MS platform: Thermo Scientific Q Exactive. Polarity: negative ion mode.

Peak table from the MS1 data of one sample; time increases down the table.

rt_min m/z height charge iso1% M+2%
1.20 282.995 1.1e5 - - -
1.20 389.095 9.4e4 - - -
1.21 121.031 2.5e5 - - -
1.21 309.280 2.1e5 - - -
1.21 239.178 1.8e5 - - -
1.21 394.259 1.7e5 - - -
1.21 358.994 1.7e5 - - -
1.21 432.221 1.6e5 - - -
1.21 869.609 9.2e4 - - -
1.22 299.044 3.2e5 - - -
1.22 301.006 3.0e5 - - -
1.22 343.286 3.0e5 - - -
1.22 315.058 2.9e5 - - -
1.22 377.004 2.3e5 - - -
1.22 215.967 2.1e5 - - -
1.22 433.050 2.1e5 - - -
1.22 411.335 1.8e5 - - -
1.22 205.049 1.6e5 - - -
1.22 237.150 1.6e5 - - -
1.22 249.150 1.5e5 - - -
1.22 321.156 9.0e4 - - -
1.23 300.026 3.4e5 - - -
1.23 315.254 3.0e5 - - -
1.23 223.134 2.7e5 - - -
1.23 339.290 2.4e5 - - -
1.23 206.057 1.6e5 - - -
1.23 305.161 1.5e5 - - -
1.23 273.127 1.2e5 - - -
1.23 273.186 3.3e5 - - -
1.23 313.239 3.2e5 - - -
1.23 253.217 3.0e5 - - -
1.23 578.346 2.5e5 - - -
1.23 480.309 2.5e5 - - -
1.23 300.200 2.1e5 - - -
1.23 496.045 2.0e5 - - -
1.23 295.228 2.0e5 - - -
1.23 363.202 1.8e5 - - -
1.23 375.202 1.6e5 - - -
1.23 280.094 1.5e5 - - -
1.23 359.208 1.3e5 - - -
1.23 357.192 1.3e5 - - -
1.23 236.096 1.3e5 - - -
1.23 405.213 1.2e5 - - -
1.24 289.129 3.4e5 - - -
1.24 317.161 3.2e5 - - -
1.24 331.176 3.0e5 - - -
1.24 257.140 2.9e5 - - -
1.24 333.156 2.6e5 - - -
1.24 269.139 2.5e5 - - -
1.24 304.159 2.5e5 - - -
1.24 272.169 2.3e5 - - -
1.24 276.127 2.3e5 - - -
1.24 361.182 2.2e5 - - -
1.24 315.181 2.1e5 - - -
1.24 349.187 2.0e5 - - -
1.24 315.145 1.9e5 - - -
1.24 329.161 1.9e5 - - -
1.24 311.223 1.8e5 - - -
1.24 285.207 1.8e5 - - -
1.24 241.145 1.7e5 - - -
1.24 347.171 1.7e5 - - -
1.24 243.160 1.6e5 - - -
1.24 287.150 1.5e5 - - -
1.24 241.108 1.5e5 - - -
1.24 229.144 1.4e5 - - -
1.24 227.129 1.4e5 - - -
1.24 351.166 1.4e5 - - -
1.24 391.198 1.4e5 - - -
1.24 283.192 1.2e5 - - -
1.24 389.219 1.2e5 - - -
1.24 241.181 1.2e5 - - -
1.24 287.114 1.2e5 - - -
1.24 227.165 1.1e5 - - -
1.24 240.106 1.1e5 - - -
1.24 393.213 1.1e5 - - -
1.24 161.936 1.1e5 - - -
1.24 345.155 1.0e5 - - -
1.24 477.064 9.4e4 - - -
1.24 373.223 8.9e4 - - -
1.24 155.083 8.0e4 - - -
1.25 275.114 2.6e5 - - -
1.25 303.145 2.3e5 - - -
1.25 236.106 2.1e5 - - -
1.25 253.145 1.9e5 - - -
1.25 260.122 1.5e5 - - -
1.25 180.034 1.5e5 - - -
1.25 231.124 1.5e5 - - -
1.25 261.134 1.3e5 - - -
1.25 197.082 1.3e5 - - -
1.25 181.009 1.1e5 - - -
1.25 153.092 1.1e5 - - -
1.25 114.935 1.0e5 - - -
1.26 191.092 2.2e5 - - -
1.26 239.129 2.2e5 - - -
1.26 271.119 1.6e5 - - -
1.26 215.129 1.5e5 - - -
1.26 150.056 1.5e5 - - -
1.26 257.103 1.3e5 - - -
1.26 331.140 1.1e5 - - -
1.26 142.051 9.5e4 - - -
1.26 227.092 9.3e4 - - -
1.27 159.939 3.4e5 - - -
1.27 275.150 2.7e5 - - -
1.27 335.171 2.4e5 - - -
1.27 263.012 1.7e5 - - -
1.27 116.044 1.6e5 - - -
1.27 167.071 1.5e5 - - -
1.27 285.134 1.3e5 - - -
1.27 103.957 1.1e5 - - -
1.27 213.113 1.1e5 - - -
1.27 130.061 9.9e4 - - -
1.27 166.051 9.4e4 - - -
1.27 186.077 8.8e4 - - -
1.27 249.134 8.7e4 - - -
1.27 152.035 7.9e4 - - -
1.28 180.924 3.5e5 - - -
1.28 173.045 3.4e5 - - -
1.28 157.051 3.3e5 - - -
1.28 138.988 3.1e5 - - -
1.28 219.087 2.9e5 - - -
1.28 127.997 2.4e5 - - -
1.28 247.119 1.4e5 - - -
1.28 162.020 1.4e5 - - -
1.28 144.067 1.3e5 - - -
1.28 173.956 1.1e5 - - -
1.28 163.040 1.1e5 - - -
1.28 130.059 1.1e5 - - -
1.28 273.098 1.0e5 - - -
1.28 112.015 9.6e4 - - -
1.28 125.036 9.5e4 - - -
1.28 137.991 8.9e4 - - -
1.28 181.087 8.8e4 - - -
1.28 225.113 8.7e4 - - -
1.28 436.272 8.6e4 - - -
1.29 171.958 2.7e5 - - -
1.29 148.906 2.6e5 - - -
1.29 147.066 2.6e5 - - -
1.29 149.945 2.2e5 - - -
1.29 157.872 2.1e5 - - -
1.29 133.051 2.0e5 - - -
1.29 164.035 1.9e5 - - -
1.29 127.077 1.8e5 - - -
1.29 143.035 1.6e5 - - -
1.29 157.871 1.4e5 - - -
1.29 345.016 1.4e5 - - -
1.29 90.028 1.3e5 - - -
1.29 235.974 1.2e5 - - -
1.29 256.996 1.2e5 - - -
1.29 169.051 1.2e5 - - -
1.29 440.223 1.1e5 - - -
1.29 72.993 1.1e5 - - -
1.29 140.072 1.0e5 - - -
1.29 159.869 1.0e5 - - -
1.29 125.061 1.0e5 - - -
1.29 118.030 1.0e5 - - -
1.29 321.044 1.0e5 - - -
1.29 153.031 9.9e4 - - -
1.29 168.067 9.9e4 - - -
1.29 157.994 9.3e4 - - -
1.29 175.097 9.1e4 - - -
1.29 127.015 7.9e4 - - -
1.29 128.933 7.7e4 - - -
1.29 185.045 7.4e4 - - -
1.30 173.082 3.0e5 - - -
1.30 412.192 2.8e5 - - -
1.30 283.029 2.6e5 - - -
1.30 484.213 2.2e5 - - -
1.30 314.946 2.1e5 - - -
1.30 381.009 2.0e5 - - -
1.30 189.077 1.9e5 - - -
1.30 131.035 1.4e5 - - -
1.30 182.922 1.3e5 - - -
1.30 387.026 1.3e5 - - -
1.30 172.098 9.6e4 - - -
1.30 433.050 7.4e4 - - -
1.30 197.118 7.1e4 - - -
1.31 202.026 3.4e5 1 21 -
1.31 236.971 2.2e5 - - -
1.31 229.108 1.8e5 - - -
1.31 220.996 1.6e5 - - -
1.31 167.851 1.5e5 - - -
1.31 328.984 1.3e5 - - -
1.31 146.046 1.2e5 - - -
1.31 413.073 1.0e5 - - -
1.31 180.813 9.2e4 - - -
1.31 203.056 8.8e4 - - -
1.31 217.072 8.1e4 - - -
1.31 275.046 7.9e4 - - -
1.31 247.082 7.8e4 - - -
1.31 411.334 6.4e4 - - -
1.32 178.815 3.4e5 - - -
1.32 169.850 2.2e5 - - -
1.32 176.817 2.2e5 - - -
1.32 115.921 1.7e5 - - -
1.32 246.981 1.7e5 - - -
1.32 110.025 1.4e5 - - -
1.32 153.982 1.3e5 - - -
1.32 239.033 1.2e5 - - -
1.32 126.936 9.1e4 - - -
1.32 163.076 7.2e4 - - -
1.32 96.009 5.7e4 - - -
1.33 115.004 1.5e5 - - -
1.33 135.971 1.3e5 - - -
1.33 92.034 1.2e5 - - -
1.33 116.935 1.2e5 - - -
1.33 172.040 1.1e5 - - -
1.33 144.916 6.8e4 - - -
1.33 202.072 5.6e4 - - -
1.34 314.975 3.2e5 - - -
1.34 187.061 2.2e5 - - -
1.34 246.008 1.8e5 - - -
1.34 158.082 1.8e5 - - -
1.34 133.992 9.8e4 - - -
1.34 232.975 9.6e4 - - -
1.34 130.944 9.3e4 - - -
1.34 250.019 9.2e4 - - -
1.34 140.919 8.7e4 - - -
1.34 142.917 8.2e4 - - -
1.34 188.035 7.7e4 - - -
1.34 108.046 7.5e4 - - -
1.34 365.031 6.7e4 - - -
1.35 159.030 2.6e5 - - -
1.35 114.936 2.4e5 - - -
1.35 117.019 2.1e5 - - -
1.35 130.051 1.5e5 - - -
1.35 100.946 1.3e5 - - -
1.35 161.045 1.1e5 - - -
1.35 178.051 1.1e5 - - -
1.35 135.051 9.9e4 - - -
1.35 205.072 9.5e4 - - -
1.35 864.575 9.2e4 - - -
1.35 243.992 8.6e4 - - -
1.35 188.101 6.2e4 - - -
1.35 154.051 5.6e4 - - -
1.36 144.045 2.6e5 - - -
1.36 200.986 2.0e5 - - -
1.36 94.972 1.3e5 - - -
1.36 868.607 1.0e5 - - -
1.36 215.010 9.0e4 - - -
1.36 144.992 8.8e4 - - -
1.36 100.926 7.7e4 - - -
1.36 217.105 5.1e4 - - -
1.37 427.169 2.7e5 1 33 36
1.37 166.014 9.9e4 - - -
1.37 149.061 6.1e4 - - -
1.37 353.014 6.0e4 - - -
1.37 253.217 5.7e4 - - -
1.38 119.947 3.0e5 - - -
1.38 183.005 1.6e5 - - -
1.38 816.575 1.2e5 1 51 -
1.38 121.944 1.1e5 - - -
1.39 138.860 1.6e5 - - -
1.39 514.284 1.6e5 - - -
1.39 77.015 9.7e4 - - -
1.39 236.068 6.6e4 - - -
1.39 187.861 6.1e4 - - -
1.39 144.075 5.2e4 - - -
1.39 191.056 4.3e4 - - -
1.40 189.861 2.6e5 - - -
1.40 221.852 1.5e5 - - -
1.40 268.801 1.1e5 - - -
1.40 76.012 6.7e4 - - -
1.40 270.798 6.6e4 - - -
1.40 84.022 6.0e4 - - -
1.40 87.020 4.6e4 - - -
1.41 203.799 2.8e5 - - -
1.41 136.862 2.7e5 - - -
1.41 219.855 1.5e5 - - -
1.41 177.837 7.1e4 - - -
1.41 869.610 6.4e4 - - -
1.42 151.874 2.7e5 - - -
1.42 175.840 2.0e5 - - -
1.42 171.831 1.9e5 - - -
1.42 194.956 1.4e5 - - -
1.42 170.848 1.0e5 - - -
1.42 74.024 9.6e4 - - -
1.42 182.009 7.9e4 - - -
1.42 156.998 6.0e4 - - -
1.43 173.843 1.8e5 - - -
1.43 173.829 1.4e5 - - -
1.43 180.860 1.1e5 - - -
1.43 448.048 1.1e5 - - -
1.43 83.001 8.5e4 - - -
1.43 139.023 8.4e4 - - -
1.43 157.864 7.0e4 - - -
1.43 210.842 6.5e4 - - -
1.43 412.065 6.4e4 - - -
1.43 210.931 5.4e4 - - -
1.44 195.724 3.0e5 - - -
1.44 71.014 1.7e5 - - -
1.44 177.860 7.9e4 - - -
1.44 120.035 5.9e4 - - -
1.44 178.978 5.1e4 - - -
1.44 319.176 4.8e4 - - -
1.45 449.041 3.0e5 1 17 21
1.45 150.887 1.1e5 - - -
1.45 214.988 9.0e4 - - -
1.45 152.937 8.0e4 - - -
1.45 170.911 8.0e4 - - -
1.45 174.861 7.9e4 - - -
1.45 162.772 7.5e4 - - -
1.45 443.164 7.4e4 - - -
1.45 236.799 7.2e4 - - -
1.45 208.845 5.1e4 - - -
1.45 397.052 4.9e4 - - -
1.45 102.056 4.4e4 - - -
1.46 541.074 2.9e5 1 18 95
1.46 168.832 2.1e5 - - -
1.46 138.890 1.7e5 - - -
1.46 333.091 1.6e5 - - -
1.46 192.049 1.5e5 - - -
1.46 176.981 1.5e5 - - -
1.46 168.914 1.4e5 - - -
1.46 159.905 1.3e5 - - -
1.46 545.068 8.7e4 - - -
1.46 178.859 7.8e4 - - -
1.46 162.906 7.3e4 - - -
1.46 215.967 6.8e4 - - -
1.46 413.073 6.0e4 - - -
1.46 197.118 5.6e4 - - -
1.46 319.056 4.7e4 - - -
1.46 469.220 4.5e4 - - -
1.46 172.106 4.5e4 - - -
1.46 332.916 4.4e4 - - -
1.46 227.023 1.3e5 - - -
1.46 152.884 1.1e5 - - -
1.46 330.919 8.6e4 - - -
1.46 254.939 6.3e4 - - -
1.46 261.098 4.5e4 - - -
1.46 842.582 4.2e4 - - -
1.47 128.892 2.2e5 - - -
1.47 134.844 1.8e5 - - -
1.47 276.978 6.8e4 - - -
1.47 132.954 5.4e4 - - -
1.47 304.236 4.6e4 - - -
1.47 157.994 4.3e4 - - -
1.48 130.996 2.7e5 - - -
1.48 252.942 1.7e5 - - -
1.48 130.957 1.1e5 - - -
1.48 127.874 4.7e4 - - -
1.49 132.946 5.4e4 - - -
1.49 148.864 5.2e4 - - -
1.49 317.059 5.0e4 - - -
1.49 165.056 4.5e4 - - -
1.49 197.082 4.2e4 - - -
1.49 125.024 3.5e4 - - -
1.50 816.531 1.2e5 1 53 -
1.50 248.973 1.1e5 - - -
1.50 132.886 7.3e4 - - -
1.50 154.934 5.0e4 - - -
1.50 132.993 4.3e4 - - -
1.50 133.051 3.8e4 - - -
1.51 194.906 8.1e4 - - -
1.51 159.056 4.7e4 - - -
1.51 451.214 3.8e4 - - -
1.51 215.129 3.5e4 - - -
1.52 169.017 6.6e4 - - -
1.52 251.945 5.3e4 - - -
1.52 199.954 4.4e4 - - -
1.53 162.031 4.0e4 - - -
1.54 146.867 1.7e5 - - -
1.54 82.030 8.7e4 - - -
1.54 87.020 4.6e4 - - -
1.54 132.993 3.7e4 - - -
1.54 155.046 3.6e4 - - -
1.54 187.134 3.1e4 - - -
1.54 144.075 3.0e4 - - -
1.55 100.934 3.5e4 - - -
1.56 140.964 3.0e5 - - -
1.56 130.944 4.8e4 - - -
1.57 144.870 1.5e5 - - -
1.57 140.994 7.8e4 - - -
1.57 139.998 4.0e4 - - -
1.57 181.087 3.2e4 - - -
1.58 84.951 3.7e4 - - -
1.58 131.890 3.4e4 - - -
1.59 818.527 3.8e4 - - -
1.60 138.056 4.8e4 - - -
1.60 174.861 3.0e4 - - -
1.60 191.056 3.0e4 - - -
1.60 155.035 3.0e4 - - -
1.61 130.889 2.0e5 - - -
1.61 250.019 8.6e4 - - -
1.61 129.893 3.2e4 - - -
1.61 840.532 3.2e4 - - -
1.63 141.071 1.7e5 - - -
1.64 197.958 9.7e4 - - -
1.65 212.970 3.3e4 - - -
1.66 197.898 6.0e4 - - -
1.66 134.946 3.5e4 - - -
1.67 127.015 3.7e4 - - -
1.68 152.047 3.3e4 - - -
1.69 162.906 4.4e4 - - -
1.70 195.899 5.1e4 - - -
1.70 160.908 4.7e4 - - -
1.71 129.006 8.2e4 - - -
1.72 197.720 5.1e4 - - -
1.72 195.724 4.3e4 - - -
1.77 166.994 3.5e4 - - -
1.79 120.987 3.7e4 - - -
